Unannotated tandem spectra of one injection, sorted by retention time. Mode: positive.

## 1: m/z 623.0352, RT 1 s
mz <- c(125.9931, 248.9824, 289.9441, 291.9385, 331.9565, 333.9514, 351.9594, 353.9589, 373.9636, 391.9770, 393.9727, 413.9782, 415.9760, 455.9899, 457.9826, 475.9944, 477.9908, 478.9918, 540.0068, 541.0097, 558.0182, 559.0196, 623.0313)
intensity <- c(45, 35, 73, 46, 136, 37, 56, 42, 39, 41, 229, 107, 125, 210, 72, 203, 377, 47, 968, 100, 330, 45, 999)

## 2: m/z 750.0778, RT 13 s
mz <- c(90.9789, 158.9660, 216.9238, 218.9222, 226.9537, 242.9272, 284.9123, 342.8681, 344.8667, 352.8992, 354.8985, 362.9276, 402.8264, 410.8565, 412.8520, 420.8883, 422.8856, 478.8452, 480.8426, 488.8666)
intensity <- c(147, 441, 694, 146, 999, 53, 116, 193, 89, 350, 137, 74, 60, 313, 213, 225, 49, 125, 53, 49)

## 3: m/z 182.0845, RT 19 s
mz <- c(65.0407, 77.0410, 91.0561, 95.0511, 105.0458, 107.0503, 108.0556, 109.0676, 118.0679, 119.0506, 123.0464, 136.0774)
intensity <- c(108, 200, 999, 471, 71, 229, 57, 45, 70, 322, 122, 93)

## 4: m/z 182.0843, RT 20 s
mz <- c(65.0413, 77.0403, 79.0569, 91.0560, 92.0594, 94.0435, 95.0511, 96.0551, 103.0544, 105.0463, 107.0506, 108.0558, 109.0656, 117.0576, 118.0667, 119.0510, 123.0454, 136.0776)
intensity <- c(139, 216, 27, 999, 81, 37, 334, 20, 22, 67, 356, 35, 22, 52, 56, 137, 103, 86)

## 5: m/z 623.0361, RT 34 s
mz <- c(331.9542, 393.9724, 395.9667, 413.9765, 415.9740, 455.9871, 457.9822, 475.9969, 477.9888, 540.0057, 541.0064, 558.0182, 623.0318)
intensity <- c(63, 145, 41, 69, 116, 71, 64, 127, 297, 745, 68, 239, 999)

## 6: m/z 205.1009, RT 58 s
mz <- c(84.9611, 91.0563, 103.0557, 115.0562, 116.0633, 117.0589, 118.0670, 119.0709, 130.0664, 132.0816, 142.0675, 143.0752, 144.0820, 146.0623, 155.0641, 159.0938, 170.0614)
intensity <- c(51, 318, 52, 659, 114, 425, 999, 74, 285, 146, 213, 586, 290, 273, 51, 60, 88)

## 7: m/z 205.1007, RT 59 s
mz <- c(91.0557, 115.0563, 116.0541, 117.0592, 118.0669, 119.0706, 130.0677, 132.0827, 142.0665, 143.0752, 144.0823, 146.0617, 155.0608, 159.0942, 170.0613)
intensity <- c(195, 303, 63, 347, 999, 82, 216, 169, 185, 490, 161, 300, 34, 38, 51)

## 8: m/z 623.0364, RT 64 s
mz <- c(331.9581, 351.9589, 393.9713, 413.9809, 415.9701, 455.9886, 457.9844, 475.9945, 477.9910, 540.0063, 541.0098, 558.0177, 623.0322)
intensity <- c(60, 63, 141, 109, 86, 167, 36, 131, 299, 850, 105, 246, 999)

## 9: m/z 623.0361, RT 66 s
mz <- c(269.9368, 289.9448, 331.9537, 351.9599, 353.9577, 393.9712, 413.9776, 415.9749, 416.9606, 455.9898, 457.9906, 475.9915, 477.9911, 540.0044, 541.0098, 558.0164, 559.0183, 623.0314)
intensity <- c(37, 52, 83, 49, 43, 147, 137, 95, 43, 132, 49, 181, 373, 889, 126, 252, 43, 999)

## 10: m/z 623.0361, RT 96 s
mz <- c(331.9562, 351.9586, 393.9724, 395.9691, 413.9781, 415.9727, 455.9899, 457.9878, 475.9958, 477.9934, 478.9921, 540.0071, 541.0110, 558.0173, 559.0186, 623.0320)
intensity <- c(74, 59, 192, 46, 89, 74, 183, 62, 179, 307, 37, 888, 102, 304, 36, 999)

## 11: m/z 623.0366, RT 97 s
mz <- c(289.9449, 331.9548, 351.9621, 393.9720, 395.9686, 413.9807, 415.9739, 455.9889, 457.9882, 475.9930, 477.9907, 478.9962, 540.0061, 541.0078, 558.0184, 559.0187, 623.0311)
intensity <- c(50, 39, 54, 155, 46, 90, 104, 120, 46, 183, 294, 45, 850, 86, 271, 41, 999)

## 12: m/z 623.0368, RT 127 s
mz <- c(269.9409, 289.9472, 290.9319, 331.9577, 333.9518, 351.9657, 393.9711, 413.9821, 415.9741, 416.9597, 455.9881, 457.9876, 475.9934, 477.9902, 540.0060, 541.0111, 558.0184, 623.0306)
intensity <- c(34, 66, 45, 88, 41, 39, 197, 117, 98, 39, 121, 42, 171, 313, 780, 94, 270, 999)

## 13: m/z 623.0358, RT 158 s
mz <- c(289.9462, 291.9402, 331.9603, 333.9481, 351.9624, 393.9716, 413.9756, 415.9745, 455.9879, 457.9878, 475.9950, 477.9905, 540.0062, 541.0086, 558.0164, 559.0187, 623.0317)
intensity <- c(48, 43, 115, 41, 52, 154, 64, 94, 122, 53, 150, 271, 784, 85, 251, 52, 999)

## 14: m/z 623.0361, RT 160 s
mz <- c(289.9462, 331.9564, 351.9598, 353.9560, 393.9737, 395.9664, 413.9778, 415.9742, 455.9904, 475.9950, 477.9925, 478.9881, 540.0054, 541.0101, 558.0211, 559.0131, 602.0284, 623.0306)
intensity <- c(49, 66, 36, 42, 121, 42, 71, 108, 152, 164, 260, 44, 712, 100, 210, 34, 33, 999)

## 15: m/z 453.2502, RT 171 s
mz <- c(86.0985, 102.0569, 120.0827, 121.0856, 157.1364, 158.0942, 173.0944, 175.1206, 185.1321, 186.1248, 201.0872, 233.1681, 234.1716, 243.1498, 257.1628, 258.1096, 261.1611, 262.1725, 283.1029, 314.1799, 324.1740, 354.1785, 372.1549, 382.1746, 388.2334, 410.2101, 428.2259, 429.2324, 445.2531, 446.2552)
intensity <- c(254, 27, 999, 82, 25, 37, 71, 99, 26, 34, 29, 782, 82, 32, 44, 28, 228, 47, 25, 31, 26, 38, 32, 29, 28, 29, 45, 23, 311, 58)

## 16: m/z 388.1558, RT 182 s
mz <- c(133.0793, 148.0519, 148.0906, 176.0836, 177.0826, 256.8819, 262.8406, 274.9261, 309.0060, 388.1595)
intensity <- c(70, 340, 255, 999, 61, 68, 52, 52, 73, 181)

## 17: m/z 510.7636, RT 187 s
mz <- c(86.0986, 87.1013, 120.0827, 130.0658, 157.1365, 158.0944, 175.0884, 175.1206, 185.1306, 201.0903, 217.0997, 235.1102, 236.1129, 237.1158, 243.1489, 245.0948, 263.1048, 264.1078, 314.1761, 331.2097, 348.1935, 360.1906, 371.2050, 376.1873, 377.1905, 379.7121, 380.2130, 388.2299, 428.2276, 445.2543, 446.2565, 447.2213)
intensity <- c(133, 23, 72, 21, 73, 20, 52, 89, 85, 35, 49, 999, 139, 26, 38, 22, 742, 133, 37, 24, 30, 27, 23, 209, 48, 33, 35, 57, 37, 448, 66, 71)

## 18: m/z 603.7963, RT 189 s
mz <- c(86.0987, 88.0416, 120.0826, 169.0626, 175.1206, 233.1654, 235.1113, 261.1606, 263.1062, 284.0883, 302.0999, 303.1031, 320.1252, 331.2092, 370.1636, 388.2325, 403.1620, 404.1624, 421.1725, 422.1748, 431.1564, 432.1581, 445.2538, 446.2557, 449.1680, 450.1724, 516.2479, 534.2583, 544.2399, 545.2430, 562.2518, 563.2502, 574.2948, 575.2980, 576.2973, 603.7932)
intensity <- c(121, 84, 697, 181, 144, 80, 96, 124, 89, 437, 718, 148, 115, 80, 79, 193, 665, 164, 327, 97, 596, 116, 854, 282, 287, 88, 167, 246, 302, 127, 318, 108, 999, 333, 96, 530)

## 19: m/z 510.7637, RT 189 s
mz <- c(86.0981, 120.0817, 157.1340, 158.0953, 173.0963, 185.1368, 217.0977, 235.1103, 236.1112, 237.1127, 263.1035, 264.1075, 271.1520, 313.1065, 314.1957, 330.1814, 331.1703, 331.2213, 354.1757, 372.1869, 376.1888, 377.1969, 379.7088, 443.2287, 445.2506, 446.2533, 447.2188)
intensity <- c(187, 57, 51, 135, 64, 87, 92, 999, 238, 73, 713, 171, 73, 49, 57, 62, 63, 51, 56, 68, 223, 53, 60, 72, 516, 158, 117)

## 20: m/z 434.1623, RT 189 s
mz <- c(85.0308, 113.0259, 131.0367, 141.0182, 151.0341, 159.0301, 168.0596, 169.0623, 170.0558, 214.9550, 240.1165, 268.9711, 378.9483, 434.1584)
intensity <- c(44, 152, 64, 60, 50, 65, 999, 75, 205, 47, 38, 45, 36, 103)

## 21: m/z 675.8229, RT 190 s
mz <- c(84.0463, 102.0573, 120.0831, 145.0636, 175.1199, 187.0761, 274.1071, 331.1272, 388.2349, 400.1486, 410.1297, 428.1417, 429.1425, 445.2521, 446.1524, 446.2519, 447.1567, 547.2484, 548.2120, 565.2328, 574.2904, 575.2216, 575.2991, 576.2142, 576.2997, 593.2198, 594.2128, 603.7932, 622.0289, 645.3337, 646.3383, 647.3358, 666.8063, 667.3106, 673.2798, 675.8163)
intensity <- c(41, 137, 48, 118, 106, 41, 172, 86, 75, 46, 42, 136, 59, 267, 308, 89, 57, 39, 58, 62, 326, 89, 82, 87, 40, 121, 48, 77, 44, 732, 286, 54, 161, 52, 58, 999)

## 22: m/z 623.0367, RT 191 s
mz <- c(331.9547, 351.9599, 353.9587, 393.9757, 413.9806, 415.9718, 455.9869, 475.9937, 477.9892, 478.9920, 540.0057, 541.0110, 558.0134, 559.0199, 623.0328)
intensity <- c(64, 79, 44, 168, 92, 85, 161, 130, 263, 43, 842, 75, 242, 36, 999)

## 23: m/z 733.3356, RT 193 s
mz <- c(175.0742, 175.1222, 187.0731, 203.0685, 242.0789, 260.0881, 331.2101, 359.1218, 361.1389, 371.1217, 388.2322, 389.1334, 390.1353, 445.2543, 446.1544, 446.2578, 543.1668, 561.1800, 562.1850, 574.2942, 575.3029, 623.2941, 632.3029, 632.8002, 633.3030, 644.0111, 645.3314, 646.3358, 647.3415, 690.2388, 708.2479, 709.2520, 724.3256, 724.8255, 725.3320, 733.3303)
intensity <- c(54, 56, 99, 89, 99, 92, 34, 50, 81, 46, 71, 222, 42, 303, 67, 62, 83, 180, 51, 340, 89, 42, 131, 93, 43, 73, 546, 176, 40, 38, 108, 46, 121, 79, 50, 999)

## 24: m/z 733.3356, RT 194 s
mz <- c(175.0753, 175.1206, 185.0569, 187.0733, 203.0679, 214.0847, 242.0817, 243.0818, 260.0884, 274.1060, 341.1062, 359.1102, 361.1430, 388.2282, 389.1275, 390.1431, 445.2518, 446.1486, 446.2533, 543.1596, 561.1749, 574.2929, 575.2921, 623.2933, 632.3017, 632.7997, 644.0062, 645.0098, 645.3297, 646.3378, 708.2531, 709.2519, 724.3280, 724.8144, 725.8285, 733.3269)
intensity <- c(35, 35, 36, 85, 69, 30, 85, 47, 141, 36, 34, 33, 44, 72, 189, 43, 267, 64, 44, 34, 122, 174, 118, 39, 81, 37, 331, 104, 337, 97, 120, 62, 57, 79, 48, 999)

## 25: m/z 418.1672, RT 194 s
mz <- c(85.0315, 103.0388, 113.0259, 116.0643, 125.0197, 129.1020, 151.0327, 153.0322, 168.0592, 169.0614, 170.0575, 171.0627, 186.0723, 210.0707, 211.0717, 212.0700, 257.0292, 326.0757, 362.1041)
intensity <- c(39, 26, 26, 65, 25, 25, 42, 24, 999, 115, 359, 33, 54, 45, 30, 22, 20, 53, 39)

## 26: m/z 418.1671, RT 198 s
mz <- c(113.0256, 115.0574, 132.0818, 151.0331, 152.0440, 168.0592, 169.0629, 170.0562, 171.0601, 180.0582, 186.0694, 362.0947)
intensity <- c(46, 28, 24, 56, 24, 999, 83, 160, 27, 20, 102, 22)

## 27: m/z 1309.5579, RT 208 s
mz <- c(892.3922, 1021.4093, 1309.5492)
intensity <- c(35, 86, 999)

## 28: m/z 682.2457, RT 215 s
mz <- c(120.0829, 434.1487, 542.1846, 549.1830, 592.4127, 615.7186, 616.2225, 622.0363, 629.7161, 630.2225, 638.7225, 673.2323, 673.7357, 682.2414)
intensity <- c(56, 63, 65, 68, 33, 90, 38, 35, 62, 46, 47, 36, 59, 999)

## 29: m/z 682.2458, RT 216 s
mz <- c(120.0823, 434.1390, 525.2116, 525.4246, 542.1782, 556.1771, 565.6992, 608.9836, 630.7220, 638.7226, 639.2377, 673.2311, 673.7314, 674.2260, 682.2412)
intensity <- c(145, 68, 37, 38, 40, 47, 50, 39, 45, 56, 61, 104, 61, 37, 999)

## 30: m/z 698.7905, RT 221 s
mz <- c(120.0825, 131.0842, 159.0795, 177.0887, 178.0911, 207.1151, 214.1193, 235.1092, 236.1108, 240.1371, 267.1433, 268.1333, 306.1462, 324.1551, 325.1602, 337.1510, 354.1792, 382.1723, 383.1729, 439.1985, 497.2002, 520.7062, 528.2446, 537.2070, 566.2192, 602.2050, 610.7474, 611.2418, 612.2374, 631.7501, 640.2653, 644.0162, 645.2621, 645.7505, 654.2629, 657.2896)
intensity <- c(559, 39, 63, 999, 99, 30, 42, 173, 29, 47, 30, 37, 36, 266, 62, 51, 29, 65, 29, 48, 109, 27, 73, 27, 29, 26, 48, 76, 42, 31, 38, 27, 35, 69, 60, 66)

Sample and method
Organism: Homo sapiens
MS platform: maXis
Study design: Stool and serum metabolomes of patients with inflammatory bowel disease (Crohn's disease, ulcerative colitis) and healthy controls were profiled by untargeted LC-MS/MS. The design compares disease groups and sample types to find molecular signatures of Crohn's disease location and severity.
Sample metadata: clinical group: inflammatory bowel disease; material: blood serum
Title: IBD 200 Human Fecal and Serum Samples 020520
